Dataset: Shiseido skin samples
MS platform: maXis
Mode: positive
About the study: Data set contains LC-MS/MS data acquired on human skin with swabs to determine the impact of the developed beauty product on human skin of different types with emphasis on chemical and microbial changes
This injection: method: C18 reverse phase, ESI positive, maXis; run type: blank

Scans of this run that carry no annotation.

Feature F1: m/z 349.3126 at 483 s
349.3134 <21>, 347.3492 <16>, 331.3333 <33>, 331.2982 <100>, 329.2797 <19>, 327.8361 <14>, 313.2945 <38>, 309.2197 <23>, 304.2831 <25>, 295.2840 <13>,
285.2625 <9>, 260.1415 <19>, 249.1430 <13>, 112.0641 <22>, 100.0656 <17>

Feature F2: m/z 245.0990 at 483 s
245.0974 <100>, 233.1334 <29>, 232.1679 <4>, 221.9507 <24>, 218.0222 <25>, 212.2627 <9>, 212.1448 <54>, 203.1387 <37>, 203.0309 <21>, 194.2303 <36>,
190.9997 <17>, 177.1097 <21>, 173.9722 <23>, 131.0003 <18>

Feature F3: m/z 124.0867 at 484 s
124.1520 <3>, 124.0880 <100>, 124.0391 <9>, 123.0909 <12>

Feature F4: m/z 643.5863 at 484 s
643.5853 <100>, 641.4633 <2>, 632.0906 <3>, 610.7342 <6>, 599.8107 <3>, 570.5840 <4>, 557.0926 <5>, 534.8149 <1>, 506.6819 <4>, 420.8799 <3>,
407.3033 <5>, 392.2943 <4>, 391.3015 <16>, 384.8374 <6>, 373.2829 <3>, 371.8018 <4>, 363.2860 <5>, 345.8454 <3>, 338.8339 <3>, 215.0845 <6>,
174.0088 <4>, 171.0131 <33>, 153.0094 <8>, 137.0166 <9>

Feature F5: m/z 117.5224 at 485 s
112.9594 <81>, 100.6863 <34>, 99.0668 <100>, 75.4459 <30>

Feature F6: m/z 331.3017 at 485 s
331.3024 <100>, 329.1949 <4>, 324.9003 <2>, 315.2928 <1>, 314.2945 <3>, 314.2660 <1>, 313.9939 <1>, 313.3344 <4>, 313.2899 <14>, 299.2607 <2>,
295.2875 <1>, 287.2762 <3>, 287.2440 <1>, 277.1882 <2>, 275.2454 <2>, 265.1746 <2>, 251.2718 <2>, 242.8720 <1>, 225.2046 <2>, 225.0340 <1>,
197.2193 <1>, 185.9592 <1>, 165.1198 <2>, 147.0870 <2>, 135.0883 <1>, 131.0909 <6>, 129.0714 <2>, 121.0577 <3>, 117.0697 <1>, 115.0583 <3>,
113.0257 <2>, 95.0150 <5>, 85.0443 <1>, 79.0247 <2>, 77.0236 <2>, 77.0083 <4>

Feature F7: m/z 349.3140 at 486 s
347.2942 <6>, 333.2913 <8>, 332.3011 <29>, 331.8020 <3>, 331.3048 <100>, 330.2787 <5>, 293.1445 <12>, 292.2260 <10>, 259.2537 <9>, 254.2429 <11>,
232.8407 <13>, 190.9836 <7>, 146.1179 <13>, 107.9668 <6>

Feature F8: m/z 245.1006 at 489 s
245.0999 <100>, 243.1107 <6>, 221.1479 <18>, 212.1404 <41>, 211.1333 <17>, 139.9872 <10>, 135.1192 <5>

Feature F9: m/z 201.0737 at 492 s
201.0730 <100>, 182.9608 <16>, 177.9565 <10>, 155.9771 <10>, 154.9642 <16>, 143.9580 <12>, 137.9562 <7>

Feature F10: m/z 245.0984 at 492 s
245.0984 <100>, 221.9804 <11>, 221.1484 <19>, 212.1461 <19>, 205.1488 <10>, 205.1315 <17>, 201.1135 <12>, 191.1749 <14>, 172.9767 <14>, 158.0590 <16>,
124.0889 <18>

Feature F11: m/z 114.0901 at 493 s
114.0909 <100>

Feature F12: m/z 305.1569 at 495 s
305.1559 <100>, 280.9090 <3>, 277.9366 <3>, 265.8864 <4>, 262.8954 <4>, 260.1028 <5>, 246.1443 <4>, 220.9405 <3>

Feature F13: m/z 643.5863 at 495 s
643.5927 <100>, 641.3816 <2>, 585.9630 <3>, 584.3453 <2>, 532.0290 <3>, 530.8002 <4>, 478.1079 <5>, 473.8822 <3>, 453.7518 <3>, 409.3214 <4>,
407.2881 <3>, 393.8678 <2>, 392.3150 <5>, 391.3033 <25>, 391.2493 <2>, 375.2766 <5>, 374.2791 <5>, 373.3017 <6>, 362.8342 <5>, 329.9909 <5>,
328.8737 <2>, 248.8785 <1>, 207.0843 <4>, 189.0238 <3>, 173.0188 <4>, 172.0122 <4>, 171.0169 <24>, 155.0247 <18>, 153.0035 <9>, 139.0240 <7>,
121.0127 <13>

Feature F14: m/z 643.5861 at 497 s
643.5864 <100>, 641.5671 <6>, 641.4901 <5>, 627.8073 <4>, 625.1572 <4>, 624.3806 <3>, 599.5057 <2>, 597.0893 <3>, 530.7501 <3>, 500.5090 <5>,
478.8514 <4>, 456.7449 <4>, 442.1099 <1>, 410.3095 <5>, 407.3047 <8>, 392.3107 <12>, 391.3093 <30>, 337.0988 <4>, 293.8651 <4>, 235.1689 <6>,
175.0116 <7>, 173.0110 <5>, 172.0117 <11>, 171.0139 <30>, 169.0409 <9>, 165.0209 <6>, 155.0286 <7>, 153.0045 <4>, 140.0110 <5>, 139.0263 <5>,
121.0090 <7>

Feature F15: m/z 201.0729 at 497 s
201.0726 <58>, 197.0020 <25>, 196.9624 <63>, 193.0073 <11>, 185.0731 <70>, 163.1861 <56>, 160.9448 <100>

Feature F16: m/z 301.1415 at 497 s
299.1486 <81>, 283.1713 <100>, 279.9015 <65>, 238.8776 <35>, 210.1969 <51>, 162.9978 <38>, 133.0953 <41>

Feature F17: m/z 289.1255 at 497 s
289.1241 <100>, 287.2013 <5>, 287.1432 <10>, 248.1425 <26>, 242.9130 <18>, 188.9303 <11>

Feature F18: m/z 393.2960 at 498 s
391.2561 <29>, 387.2643 <49>, 372.8438 <38>, 367.1867 <43>, 353.2344 <74>, 350.3162 <74>, 335.1397 <64>, 334.2006 <18>, 253.1129 <100>, 243.0595 <17>,
140.0689 <53>

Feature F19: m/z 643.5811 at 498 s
643.5851 <100>, 641.5366 <31>, 641.4448 <33>, 601.1621 <37>, 600.8996 <15>, 597.8531 <24>, 597.1013 <22>, 596.1282 <18>, 504.7524 <28>, 471.8110 <31>,
464.7527 <19>, 444.7638 <25>, 400.8202 <20>, 391.3063 <56>, 331.1736 <20>, 322.8800 <36>, 249.0498 <25>, 189.0504 <24>, 189.0240 <31>, 171.0005 <51>,
153.0073 <36>

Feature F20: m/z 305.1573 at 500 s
305.1541 <100>, 281.8993 <8>, 265.8886 <4>, 263.8994 <7>, 248.1646 <7>, 244.0915 <6>, 207.1659 <9>, 162.9110 <7>, 83.0214 <7>

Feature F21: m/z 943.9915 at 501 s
943.9799 <100>, 927.3888 <2>, 910.5922 <13>, 874.4305 <7>, 864.6092 <9>, 822.5878 <2>, 776.7520 <7>, 771.4355 <7>, 727.1895 <6>, 720.3900 <6>,
686.5742 <3>, 660.6956 <6>, 640.7131 <7>, 437.7761 <6>, 296.8559 <6>, 284.2664 <5>, 234.1738 <11>

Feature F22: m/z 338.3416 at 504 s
338.3369 <100>, 321.3079 <7>, 320.8675 <8>, 296.9915 <16>, 295.8686 <16>, 276.1987 <9>, 226.0425 <7>, 223.2032 <8>, 220.1479 <10>, 191.9376 <13>,
191.1771 <10>, 184.8897 <8>, 163.1438 <14>, 151.1020 <14>, 142.1207 <6>, 135.1132 <12>, 125.1380 <13>, 122.1011 <12>, 109.1023 <11>

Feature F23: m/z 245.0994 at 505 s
245.0995 <100>, 216.1199 <19>, 184.8874 <21>, 124.0896 <16>

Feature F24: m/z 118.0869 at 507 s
118.0844 <100>, 108.5144 <12>

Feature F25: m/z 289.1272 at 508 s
277.3433 <9>, 262.8253 <55>, 248.2022 <46>, 107.0694 <80>, 90.9801 <100>

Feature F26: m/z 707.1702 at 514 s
707.1638 <100>, 699.1818 <1>, 692.3536 <7>, 621.0611 <4>, 615.6086 <3>, 557.1733 <2>, 556.0479 <3>, 554.3380 <2>, 501.8674 <1>, 466.7151 <2>,
447.1526 <8>, 417.1597 <3>, 362.0144 <3>, 359.0222 <2>, 355.0602 <3>, 344.0168 <4>, 341.0117 <5>, 318.8028 <4>, 317.1053 <5>, 311.3053 <4>,
309.2759 <4>, 292.2863 <2>, 286.0109 <3>, 284.7661 <6>, 282.0529 <4>, 223.0663 <4>, 195.1378 <5>, 181.1002 <3>

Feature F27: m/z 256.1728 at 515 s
254.0904 <32>, 252.9100 <44>, 249.9118 <33>, 239.1450 <100>, 228.8952 <18>, 217.8670 <24>, 212.2318 <8>, 197.8315 <5>, 133.0844 <49>

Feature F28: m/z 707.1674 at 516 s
707.1674 <100>, 704.8840 <11>, 697.9926 <19>, 692.6979 <9>, 691.7605 <10>, 669.4717 <13>, 616.7482 <9>, 606.4482 <11>, 585.4377 <11>, 551.6671 <4>,
545.3658 <12>, 523.0926 <11>, 514.3353 <14>, 491.0429 <10>, 488.6986 <13>, 447.1378 <23>, 430.0890 <4>, 374.1091 <11>, 372.1176 <10>, 371.0975 <14>,
359.0295 <19>, 356.0722 <10>, 299.0740 <17>, 284.8188 <16>, 261.1219 <13>, 227.0647 <19>, 184.8881 <12>

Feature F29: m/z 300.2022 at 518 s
298.2806 <46>, 284.1794 <7>, 283.9366 <17>, 283.1736 <100>, 261.0502 <31>, 253.8715 <31>, 243.8931 <18>, 202.8723 <25>, 185.8871 <28>, 185.1046 <39>,
149.0940 <30>

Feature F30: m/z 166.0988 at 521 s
166.0950 <100>, 148.0838 <18>, 135.9628 <16>, 124.0889 <17>, 107.0671 <19>

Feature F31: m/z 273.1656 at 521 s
273.1685 <100>, 271.3134 <21>, 271.1435 <15>, 256.2639 <25>, 251.9538 <29>

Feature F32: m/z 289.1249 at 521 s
289.1291 <100>, 287.1575 <8>, 221.9199 <18>, 107.0681 <14>, 82.9395 <5>

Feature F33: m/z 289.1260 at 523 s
289.1249 <100>, 287.1463 <12>, 287.1057 <14>, 266.8818 <18>, 242.8467 <26>, 184.8950 <13>, 176.9926 <15>

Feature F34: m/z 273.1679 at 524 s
273.1689 <100>, 255.2497 <16>, 254.2435 <11>

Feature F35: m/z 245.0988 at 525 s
245.1006 <100>, 238.9044 <9>, 227.0974 <10>, 191.1792 <17>, 187.0747 <12>, 124.0856 <15>

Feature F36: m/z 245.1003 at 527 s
245.0999 <100>, 209.1170 <12>, 163.1198 <11>, 146.9131 <11>, 124.0930 <13>, 114.0647 <11>

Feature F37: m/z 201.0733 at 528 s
201.0736 <100>, 196.9775 <5>, 157.9740 <33>, 156.9803 <22>, 153.9645 <20>, 105.0502 <40>, 83.0909 <31>

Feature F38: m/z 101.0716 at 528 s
101.1249 <3>, 101.0999 <13>, 101.0720 <100>, 101.0267 <8>

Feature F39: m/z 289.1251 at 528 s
289.1255 <100>, 287.1455 <41>, 287.1121 <11>, 125.0956 <16>, 107.0725 <17>

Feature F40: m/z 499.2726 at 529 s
499.2743 <100>, 497.4225 <5>, 497.3826 <12>, 497.3174 <5>, 496.4155 <3>, 479.2018 <2>, 460.8411 <4>, 452.8420 <3>, 452.3226 <2>, 434.8493 <2>,
421.2272 <2>, 390.8347 <3>, 384.1771 <3>, 383.9738 <3>, 374.8310 <4>, 368.1786 <4>, 365.0033 <3>, 361.8584 <2>, 360.1153 <1>, 351.2001 <4>,
328.8815 <4>, 322.8874 <1>, 302.8185 <2>, 284.8136 <7>, 261.1089 <1>, 258.1141 <4>, 226.9655 <4>, 222.0639 <3>, 179.0661 <4>, 123.0497 <1>,
122.1253 <1>, 80.9475 <5>
